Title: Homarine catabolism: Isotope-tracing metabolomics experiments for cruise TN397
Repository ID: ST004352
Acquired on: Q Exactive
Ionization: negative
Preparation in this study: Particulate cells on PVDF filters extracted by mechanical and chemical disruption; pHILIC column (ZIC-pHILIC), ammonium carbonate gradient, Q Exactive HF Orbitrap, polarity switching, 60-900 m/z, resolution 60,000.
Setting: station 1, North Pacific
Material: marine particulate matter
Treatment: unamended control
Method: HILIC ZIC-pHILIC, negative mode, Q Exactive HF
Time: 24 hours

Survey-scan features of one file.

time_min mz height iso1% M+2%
2.28 217.072 1.1e5 - -
2.28 227.056 9.0e4 - -
2.28 247.083 8.4e4 - -
2.28 215.093 6.7e4 - -
2.28 229.072 6.6e4 - -
2.28 171.030 6.5e4 - -
2.28 213.040 4.9e4 - -
2.29 162.067 4.5e5 - -
2.29 149.046 4.4e5 - -
2.29 189.078 4.3e5 - -
2.29 108.019 4.2e5 - -
2.29 134.071 4.0e5 - -
2.29 202.073 3.7e5 - -
2.29 84.019 3.5e5 - -
2.29 161.083 3.4e5 - -
2.29 179.057 3.3e5 - -
2.29 161.046 3.1e5 - -
2.29 113.035 3.0e5 - -
2.29 160.062 2.9e5 - -
2.29 200.094 2.9e5 - -
2.29 125.035 2.9e5 - -
2.29 126.066 2.8e5 - -
2.29 133.040 2.8e5 - -
2.29 94.040 2.8e5 - -
2.29 112.040 2.6e5 - -
2.29 225.089 2.6e5 - -
2.29 61.003 2.5e5 - -
2.29 98.035 2.5e5 - -
2.29 184.062 2.4e5 - -
2.29 127.050 2.4e5 - -
2.29 165.078 2.3e5 - -
2.29 129.055 2.1e5 - -
2.29 216.089 2.1e5 - -
2.29 112.051 2.1e5 - -
2.29 190.073 2.1e5 - -
2.29 151.062 2.1e5 - -
2.29 137.035 2.0e5 - -
2.29 152.046 1.9e5 - -
2.29 166.062 1.9e5 - -
2.29 164.082 1.8e5 - -
2.29 192.089 1.8e5 - -
2.29 140.046 1.7e5 - -
2.29 191.093 1.7e5 - -
2.29 215.105 1.7e5 - -
2.29 137.046 1.6e5 - -
2.29 94.004 1.6e5 - -
2.29 180.077 1.6e5 - -
2.29 164.046 1.6e5 - -
2.29 188.057 1.6e5 - -
2.29 204.089 1.5e5 - -
2.29 193.073 1.5e5 - -
2.29 120.019 1.5e5 - -
2.29 115.050 1.5e5 - -
2.29 243.100 1.4e5 - -
2.29 110.071 1.4e5 - -
2.29 230.105 1.4e5 - -
2.29 119.035 1.4e5 - -
2.29 178.062 1.4e5 - -
2.29 218.105 1.4e5 - -
2.29 203.093 1.3e5 - -
2.29 179.093 1.3e5 - -
2.29 176.082 1.3e5 - -
2.29 154.061 1.3e5 - -
2.29 125.071 1.3e5 - -
2.29 149.083 1.3e5 - -
2.29 93.045 1.3e5 - -
2.29 119.048 1.2e5 - -
2.29 205.073 1.2e5 - -
2.29 99.055 1.2e5 - -
2.29 176.094 1.2e5 - -
2.29 150.030 1.2e5 - -
2.29 108.032 1.1e5 - -
2.29 151.051 1.1e5 - -
2.29 139.062 1.1e5 - -
2.29 99.008 1.1e5 - -
2.29 357.062 1.1e5 - -
2.29 137.082 1.1e5 - -
2.29 228.089 1.1e5 - -
2.29 191.057 1.1e5 - -
2.29 242.105 1.0e5 - -
2.29 255.100 1.0e5 - -
2.29 141.066 1.0e5 - -
2.29 159.030 1.0e5 - -
2.29 152.082 9.7e4 - -
2.29 176.046 7.6e4 - -
2.29 137.071 7.5e4 - -
2.29 155.045 7.5e4 - -
2.29 165.041 6.9e4 - -
2.29 106.097 6.8e4 - -
2.29 92.013 6.2e4 - -
2.29 114.055 6.1e4 - -
2.29 129.018 6.1e4 - -
2.29 74.993 5.1e4 - -
2.29 214.092 4.5e4 - -
2.29 240.089 4.2e4 - -
2.31 289.093 2.1e5 - -
2.31 215.100 8.7e4 - -
2.31 249.178 6.3e4 - -
2.35 61.027 8.9e4 - -
2.35 153.019 6.5e4 - -
